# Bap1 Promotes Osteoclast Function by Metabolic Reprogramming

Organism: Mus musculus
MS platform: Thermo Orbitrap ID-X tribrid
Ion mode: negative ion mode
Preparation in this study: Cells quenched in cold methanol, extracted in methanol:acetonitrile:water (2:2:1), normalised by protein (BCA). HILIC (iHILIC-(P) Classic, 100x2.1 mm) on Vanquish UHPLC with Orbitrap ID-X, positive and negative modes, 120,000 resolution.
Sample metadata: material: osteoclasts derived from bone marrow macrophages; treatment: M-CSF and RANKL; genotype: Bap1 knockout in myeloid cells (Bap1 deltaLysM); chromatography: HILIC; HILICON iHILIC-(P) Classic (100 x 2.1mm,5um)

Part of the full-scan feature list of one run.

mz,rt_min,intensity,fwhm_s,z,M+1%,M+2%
94.981,0.22,7.9e5,6,1,0,1
91.022,0.22,1.6e5,30,1,5,3
112.986,0.22,7.6e4,6,1,2,-
155.002,0.25,6.0e4,8,-,-,-
94.981,0.28,7.4e5,8,1,0,3
166.054,0.31,9.6e4,29,-,-,-
112.986,0.34,7.7e4,27,1,2,-
94.981,0.37,7.1e5,9,-,-,-
194.906,0.66,1.2e5,36,-,-,-
116.929,0.66,1.1e5,8,-,-,-
94.981,0.72,6.4e5,11,-,-,-
116.928,0.72,1.1e5,11,-,-,-
248.079,0.79,1.1e5,5,-,-,-
94.981,0.82,8.8e5,11,-,-,-
273.127,0.82,6.2e5,7,2,21,-
819.518,0.82,4.3e5,7,1,41,-
473.283,0.82,3.9e5,7,1,26,-
867.516,0.82,2.7e5,7,-,-,-
865.503,0.82,2.3e5,7,1,53,-
773.533,0.82,1.9e5,8,1,23,16
821.532,0.82,1.8e5,7,-,-,-
841.503,0.82,1.6e5,7,-,-,-
795.519,0.82,1.3e5,5,1,44,-
332.174,0.82,9.7e4,7,-,-,-
465.305,0.82,8.3e4,5,-,-,-
76.970,0.82,7.1e4,46,-,-,-
869.529,0.82,6.9e4,8,1,60,-
750.509,0.82,5.4e4,7,-,-,-
112.052,0.82,4.7e4,84,-,-,-
325.184,0.84,1.1e7,7,1,18,4
311.169,0.84,1.1e7,7,1,17,4
339.199,0.84,4.9e6,7,1,19,4
297.153,0.84,4.0e6,7,1,15,3
298.943,0.84,3.4e6,7,1,4,4
248.080,0.84,1.7e6,7,2,27,-
265.148,0.84,1.3e6,7,1,11,-
321.174,0.84,4.2e5,7,-,-,-
328.231,0.84,2.6e5,8,1,18,-
255.088,0.84,2.2e5,7,2,23,-
353.215,0.84,1.7e5,7,-,-,-
323.169,0.84,1.5e5,7,-,-,-
249.078,0.84,1.4e5,7,2,31,-
354.247,0.84,1.3e5,7,-,-,-
269.122,0.84,1.3e5,7,-,-,-
283.137,0.84,1.3e5,7,-,-,-
309.174,0.84,1.2e5,7,-,-,-
747.518,0.84,9.8e4,8,-,-,-
274.049,0.84,9.5e4,7,-,-,-
279.164,0.84,9.4e4,7,-,-,-
435.957,0.84,9.1e4,7,-,-,-
843.513,0.84,8.3e4,8,1,69,-
295.137,0.84,8.2e4,5,-,-,-
307.159,0.84,7.6e4,8,-,-,-
367.231,0.84,6.2e4,8,-,-,-
356.262,0.84,6.1e4,8,-,-,-
247.072,0.84,5.9e4,5,-,-,-
234.064,0.84,5.9e4,7,-,-,-
353.200,0.84,5.8e4,7,-,-,-
337.205,0.84,5.2e4,8,-,-,-
141.021,0.84,4.3e4,8,-,-,-
293.176,0.87,1.8e6,8,1,14,-
303.233,0.87,9.8e5,8,1,22,-
327.233,0.87,5.4e5,7,1,11,9
885.549,0.87,3.6e5,8,1,44,15
241.072,0.87,3.4e5,8,2,17,-
836.546,0.87,3.4e5,7,1,45,20
255.241,0.87,3.2e5,7,-,-,-
365.342,0.87,3.0e5,5,1,23,-
883.531,0.87,2.8e5,8,1,55,-
212.979,0.87,2.7e5,7,-,-,-
236.096,0.87,2.5e5,7,-,-,-
810.529,0.87,2.4e5,7,1,47,-
834.530,0.87,2.4e5,7,1,60,-
283.273,0.87,2.3e5,5,-,-,-
236.105,0.87,2.0e5,7,-,-,-
339.326,0.87,2.0e5,7,-,-,-
311.295,0.87,1.8e5,7,1,23,-
297.243,0.87,1.7e5,8,-,-,-
509.288,0.87,1.7e5,8,-,-,-
555.272,0.87,1.7e5,7,1,27,-
221.155,0.87,1.6e5,8,-,-,-
301.217,0.87,1.5e5,10,-,-,-
305.248,0.87,1.4e5,7,-,-,-
271.228,0.87,1.4e5,8,1,10,-
239.129,0.87,1.2e5,8,-,-,-
857.520,0.87,1.2e5,8,1,48,29
195.139,0.87,1.2e5,7,-,-,-
299.259,0.87,1.1e5,8,-,-,-
90.010,0.87,1.1e5,8,-,-,-
305.179,0.87,1.1e5,7,-,-,-
168.989,0.87,1.0e5,7,-,-,-
331.264,0.87,9.7e4,7,-,-,-
326.270,0.87,9.7e4,7,-,-,-
155.002,0.87,8.9e4,59,-,-,-
235.170,0.87,8.7e4,7,-,-,-
367.358,0.87,8.1e4,5,-,-,-
309.280,0.87,7.4e4,8,-,-,-
173.495,0.87,6.9e4,10,-,-,-
255.106,0.87,6.2e4,7,-,-,-
760.512,0.87,6.2e4,5,-,-,-
269.140,0.87,6.1e4,8,-,-,-
70.817,0.87,5.4e4,7,-,-,-
252.074,0.87,5.2e4,7,-,-,-
788.544,0.87,5.2e4,7,-,-,-
209.155,0.87,4.9e4,7,-,-,-
301.238,0.87,4.7e4,7,-,-,-
267.160,0.87,4.6e4,8,-,-,-
255.233,0.90,3.1e7,7,1,18,1
283.264,0.90,2.4e7,7,1,19,1
281.249,0.90,2.1e6,7,1,18,-
241.217,0.90,1.2e6,7,1,16,-
199.170,0.90,1.2e6,8,1,13,-
253.218,0.90,8.0e5,7,1,18,25
269.249,0.90,4.8e5,7,1,17,-
329.248,0.90,4.3e5,7,1,24,-
257.176,0.90,4.1e5,7,1,16,-
213.186,0.90,3.4e5,5,1,9,-
279.233,0.90,2.9e5,7,1,21,-
228.205,0.90,2.5e5,7,-,-,-
365.117,0.90,2.5e5,8,1,20,-
267.233,0.90,2.5e5,7,-,-,-
269.212,0.90,1.8e5,8,-,-,-
162.982,0.90,1.5e5,8,-,-,-
225.186,0.90,1.4e5,7,-,-,-
298.239,0.90,1.4e5,7,1,28,-
94.005,0.90,9.4e4,5,-,-,-
239.202,0.90,9.1e4,7,-,-,-
173.497,0.90,8.7e4,10,-,-,-
786.528,0.90,8.7e4,8,1,42,-
163.026,0.90,8.2e4,7,-,-,-
287.140,0.90,6.9e4,7,-,-,-
249.032,0.90,6.5e4,5,-,-,-
301.157,0.90,6.2e4,5,-,-,-
297.280,0.90,5.8e4,7,-,-,-
146.036,0.90,5.3e4,7,-,-,-
95.980,0.90,5.0e4,76,-,-,-
401.087,0.90,4.9e4,7,-,-,-
157.123,0.93,7.5e6,7,1,10,-
171.139,0.93,1.8e6,7,1,9,-
185.155,0.93,3.8e5,7,1,14,-
93.009,0.93,1.9e5,5,-,-,-
187.007,0.93,1.6e5,7,-,-,-
249.113,0.93,1.4e5,7,-,-,-
155.108,0.93,7.1e4,7,-,-,-
241.145,0.93,5.5e4,10,-,-,-
357.149,0.93,5.1e4,5,-,-,-
199.134,0.93,4.7e4,8,-,-,-
197.155,0.93,4.3e4,5,-,-,-
143.108,0.95,8.8e5,8,1,7,-
321.095,0.95,5.9e5,7,1,11,-
599.320,0.95,3.6e5,5,1,24,-
112.985,0.95,2.6e5,18,-,-,-
171.103,0.95,2.5e5,7,-,-,-
524.300,0.95,2.3e5,5,1,23,-
157.122,0.95,2.0e5,13,-,-,-
619.289,0.95,1.6e5,5,-,-,-
126.020,0.95,1.2e5,5,-,-,-
201.113,0.95,8.7e4,8,-,-,-
303.138,0.95,8.4e4,7,-,-,-
215.111,0.95,8.3e4,7,-,-,-
177.092,0.95,6.0e4,7,-,-,-
185.118,0.95,5.9e4,10,-,-,-
431.229,0.95,5.5e4,5,-,-,-
129.056,0.98,3.6e5,8,1,6,-
129.092,0.98,2.0e5,8,1,9,-
243.180,0.98,1.9e5,7,-,-,-
597.305,0.98,1.9e5,7,1,24,-
748.525,0.98,1.3e5,8,1,52,-
207.012,0.98,1.1e5,7,-,-,-
163.076,0.98,8.2e4,8,-,-,-
331.142,0.98,7.9e4,7,-,-,-
107.025,0.98,7.6e4,7,-,-,-
571.289,0.98,6.5e4,5,-,-,-
187.098,0.98,5.3e4,15,-,-,-
172.991,0.98,4.8e4,7,-,-,-
333.091,0.98,4.4e4,7,-,-,-
98.949,1.01,4.8e5,5,-,-,-
388.155,1.01,3.0e5,7,1,22,-
130.931,1.01,8.1e4,8,-,-,-
764.526,1.01,7.8e4,7,1,30,63
104.025,1.01,5.5e4,8,-,-,-
165.056,1.01,5.1e4,7,-,-,-
189.113,1.01,5.0e4,8,-,-,-
137.024,1.01,4.6e4,7,-,-,-
114.936,1.04,4.7e5,5,-,-,-
417.214,1.04,2.8e5,7,1,21,-
116.934,1.04,2.5e5,5,-,-,-
157.087,1.04,1.2e5,8,-,-,-
228.161,1.04,9.2e4,7,-,-,-
149.061,1.04,5.6e4,8,-,-,-
300.193,1.06,8.5e5,8,1,12,-
353.049,1.06,7.5e5,7,1,16,4
132.929,1.06,2.1e5,7,-,-,-
135.045,1.06,1.6e5,5,1,9,-
336.327,1.06,1.4e5,8,1,21,-
189.034,1.06,1.3e5,7,-,-,-
343.170,1.06,1.2e5,7,1,23,-
417.322,1.06,1.0e5,7,1,21,-
200.014,1.06,1.0e5,5,-,-,-
233.155,1.06,8.8e4,8,-,-,-
115.040,1.06,6.2e4,8,-,-,-
173.118,1.06,6.0e4,15,-,-,-
443.247,1.06,5.8e4,5,-,-,-
401.241,1.06,5.1e4,8,-,-,-
473.218,1.09,3.3e5,7,1,26,-
413.197,1.09,2.6e5,7,1,21,-
374.245,1.09,2.5e5,7,1,24,-
389.291,1.09,2.4e5,7,1,20,-
440.208,1.09,2.3e5,7,1,25,-
279.124,1.09,2.3e5,7,1,18,-
301.166,1.09,2.2e5,7,-,-,-
205.160,1.09,2.0e5,7,1,17,-
456.203,1.09,1.1e5,8,1,35,-
214.145,1.09,1.0e5,12,-,-,-
459.203,1.09,6.7e4,5,-,-,-
123.902,1.09,6.0e4,8,-,-,-
554.288,1.09,6.0e4,7,1,34,-
372.275,1.09,4.9e4,7,-,-,-
371.230,1.09,4.9e4,8,-,-,-
160.044,1.09,4.8e4,10,-,-,-
101.061,1.12,2.9e5,8,1,4,-
192.067,1.12,2.3e5,7,1,11,-
528.273,1.12,1.9e5,8,1,26,-
158.082,1.12,1.6e5,10,-,-,-
121.029,1.12,1.5e5,7,-,-,-
116.934,1.12,1.3e5,12,-,-,-
99.020,1.12,1.3e5,8,-,-,-
261.135,1.12,1.1e5,7,-,-,-
842.550,1.12,9.9e4,7,1,40,20
842.559,1.12,6.1e4,13,1,66,32
868.565,1.12,5.7e4,10,1,57,-
143.071,1.12,5.6e4,12,-,-,-
820.574,1.12,4.8e4,13,1,44,-
820.566,1.12,4.6e4,13,1,45,-
226.181,1.12,4.6e4,8,-,-,-
153.067,1.15,2.2e5,7,-,-,-
91.030,1.15,1.7e5,10,-,-,-
190.054,1.15,7.6e4,8,-,-,-
115.076,1.15,7.1e4,20,-,-,-
165.041,1.15,6.3e4,7,-,-,-
94.981,1.18,6.6e5,7,-,-,-
173.025,1.18,2.0e5,7,-,-,-
233.046,1.18,1.2e5,7,-,-,-
209.046,1.18,1.2e5,8,-,-,-
528.310,1.18,1.0e5,8,1,32,-
122.033,1.18,5.9e4,7,-,-,-
792.534,1.18,5.1e4,15,-,-,-
117.056,1.18,5.0e4,10,-,-,-
153.982,1.18,4.9e4,8,-,-,-
159.103,1.18,4.8e4,8,-,-,-
500.278,1.21,2.1e6,8,1,22,2
526.294,1.21,3.5e5,8,1,23,-
175.018,1.21,2.2e5,8,-,-,-
524.279,1.21,1.8e5,8,1,25,-
176.039,1.21,1.3e5,8,-,-,-
129.056,1.21,1.1e5,10,-,-,-
147.066,1.21,9.8e4,8,-,-,-
145.051,1.21,6.1e4,15,-,-,-
502.295,1.21,5.7e4,8,1,27,-
94.981,1.23,7.1e5,34,-,-,-
129.019,1.23,2.6e5,5,1,4,-
478.294,1.23,2.1e5,7,1,22,-
480.310,1.23,1.6e5,8,1,25,-
436.284,1.23,9.3e4,7,1,20,-
83.025,1.23,8.1e4,12,-,-,-
498.263,1.23,7.0e4,8,1,29,-
191.129,1.23,5.9e4,7,-,-,-
221.093,1.23,4.3e4,7,-,-,-
452.279,1.26,1.9e5,7,1,20,-
87.045,1.26,1.5e5,7,-,-,-
357.061,1.26,8.6e4,7,1,15,-
178.027,1.26,7.7e4,7,2,24,-
144.067,1.26,7.7e4,8,-,-,-
85.030,1.29,1.8e5,8,-,-,-
186.114,1.29,1.3e5,7,-,-,-
116.934,1.29,6.0e4,7,-,-,-
69.009,1.29,4.3e4,8,-,-,-
584.357,1.32,4.7e5,8,1,23,-
582.341,1.32,1.8e5,7,1,29,-
144.012,1.32,1.5e5,7,1,5,-
604.326,1.32,8.2e4,8,1,36,-
115.004,1.32,6.6e4,12,-,-,-
103.040,1.32,5.9e4,8,-,-,-
137.036,1.32,4.7e4,8,-,-,-
100.023,1.32,4.7e4,8,-,-,-
556.325,1.35,1.1e6,7,1,20,3
94.981,1.35,6.5e5,7,-,-,-
278.115,1.35,1.3e5,8,1,12,-
318.113,1.35,5.6e4,8,-,-,-
554.310,1.35,5.0e4,8,1,34,-
288.157,1.35,4.6e4,12,1,12,-
409.236,1.35,4.6e4,7,-,-,-
162.023,1.35,4.4e4,7,-,-,-
163.018,1.37,1.1e6,7,1,4,4
82.954,1.37,6.5e5,7,-,-,-
115.040,1.37,2.6e5,8,-,-,-
136.007,1.37,2.5e5,8,-,-,-
110.976,1.37,1.9e5,8,-,-,-
87.009,1.37,7.0e4,10,-,-,-
130.931,1.37,5.1e4,12,-,-,-
84.951,1.40,2.4e5,8,-,-,-
91.022,1.40,1.9e5,30,1,10,2
201.088,1.40,5.5e4,7,-,-,-
82.954,1.43,5.1e5,7,-,-,-
114.936,1.43,9.1e4,10,-,-,-
73.029,1.43,8.0e4,9,-,-,-
155.002,1.43,7.4e4,12,-,-,-
132.012,1.46,2.2e6,5,1,4,4
160.007,1.46,1.2e5,7,-,-,-
189.034,1.46,5.6e4,5,-,-,-
125.001,1.46,5.2e4,5,-,-,-
215.129,1.46,4.8e4,5,-,-,-
307.112,1.49,9.4e5,7,1,12,3
228.127,1.49,2.4e5,7,-,-,-
229.135,1.49,1.2e5,7,-,-,-
76.970,1.49,4.4e4,10,-,-,-
89.024,1.52,2.1e6,5,1,0,4
94.981,1.52,5.7e5,9,-,-,-
134.047,1.54,8.4e4,19,1,5,-
89.024,1.57,2.2e6,9,1,0,-
89.024,1.60,2.6e6,5,1,0,-
94.981,1.60,5.1e5,7,-,-,-
187.042,1.63,7.4e4,9,1,7,-
126.905,1.63,5.5e4,11,-,-,-
218.103,1.69,2.4e5,14,-,-,-
152.002,1.72,6.8e4,5,-,-,-
89.024,1.75,3.9e6,12,1,4,1
152.002,1.87,4.6e6,9,1,3,5
307.112,1.90,2.2e5,23,1,9,2
94.981,1.93,6.3e5,23,-,-,-
153.005,1.93,1.7e5,7,-,-,-
106.981,1.93,1.5e5,12,1,2,3
305.012,1.93,5.1e4,9,1,4,8
152.005,1.95,5.3e4,16,-,-,-
152.006,1.95,5.1e4,12,-,-,-
128.035,1.98,1.5e5,5,1,12,-
76.970,1.98,4.6e4,75,-,-,-
301.057,2.01,5.5e4,28,-,-,-
89.025,2.07,4.8e5,7,-,-,-
128.035,2.13,1.2e6,9,1,0,1
89.024,2.13,6.8e5,12,-,-,-
94.981,2.13,6.6e5,18,-,-,-
116.928,2.13,6.2e4,19,-,-,-
129.039,2.16,6.9e4,31,1,11,-
89.025,2.19,3.3e5,9,-,-,-
166.054,2.19,7.6e4,28,-,-,-
128.035,2.25,1.1e6,7,1,0,1
255.233,2.28,2.2e5,27,-,-,-
146.046,2.28,1.2e5,22,-,-,-
112.986,2.28,7.7e4,13,-,-,-
128.035,2.31,1.2e6,14,1,0,-
94.981,2.34,6.4e5,7,-,-,-
134.047,2.37,1.9e5,5,-,-,-
78.919,2.37,5.1e4,5,-,-,-
94.981,2.40,6.9e5,7,1,0,3
128.035,2.43,9.0e5,13,-,-,-
89.024,2.43,1.6e5,25,-,-,-
80.917,2.43,9.4e4,14,-,-,-
134.047,2.46,7.7e5,7,1,6,-
94.981,2.46,6.5e5,9,1,0,-
112.986,2.46,7.5e4,11,-,-,-
134.047,2.52,8.8e5,7,1,5,-
80.917,2.52,1.1e5,14,-,-,-
112.052,2.52,8.0e4,22,-,-,-
78.919,2.52,8.0e4,13,-,-,-
128.035,2.61,7.5e5,5,1,5,-
112.052,2.61,1.3e5,11,1,4,-
94.981,2.70,6.9e5,14,-,-,-
128.035,2.70,6.1e5,11,-,-,-
166.054,2.70,9.2e4,45,-,-,-
243.062,2.70,5.6e4,7,-,-,-
155.002,2.70,4.9e4,18,-,-,-
91.022,2.73,1.0e5,42,-,-,-
111.020,2.73,9.2e4,7,1,4,-
80.917,2.73,8.7e4,27,-,-,-
116.928,2.76,9.2e4,16,-,-,-
243.062,2.79,1.4e5,11,1,7,1
128.035,2.82,4.0e5,9,-,-,-
255.233,2.82,2.4e5,58,-,-,-
279.039,2.85,1.9e5,14,1,7,28
94.981,2.88,5.4e5,13,-,-,-
112.986,2.91,8.5e4,29,-,-,-
94.981,2.94,6.8e5,20,-,-,-
134.895,2.97,4.6e5,14,-,-,-
136.892,2.97,1.4e5,14,-,-,-
96.970,3.00,1.7e5,16,-,-,-
146.046,3.00,1.5e5,16,1,5,-
135.895,3.00,5.2e4,13,-,-,-
94.981,3.06,5.0e5,7,-,-,-
146.046,3.09,1.4e5,22,-,-,-
330.919,3.09,4.3e4,38,-,-,-
134.895,3.13,4.1e5,29,-,-,-
96.970,3.13,1.7e5,9,-,-,-
98.967,3.13,7.4e4,7,-,-,-
128.035,3.16,3.4e5,22,-,-,-
164.072,3.16,1.2e5,5,-,-,-
91.022,3.16,7.3e4,9,-,-,-
94.981,3.19,4.9e5,18,-,-,-
112.986,3.25,9.0e4,18,-,-,-
164.072,3.31,4.3e5,14,1,9,1
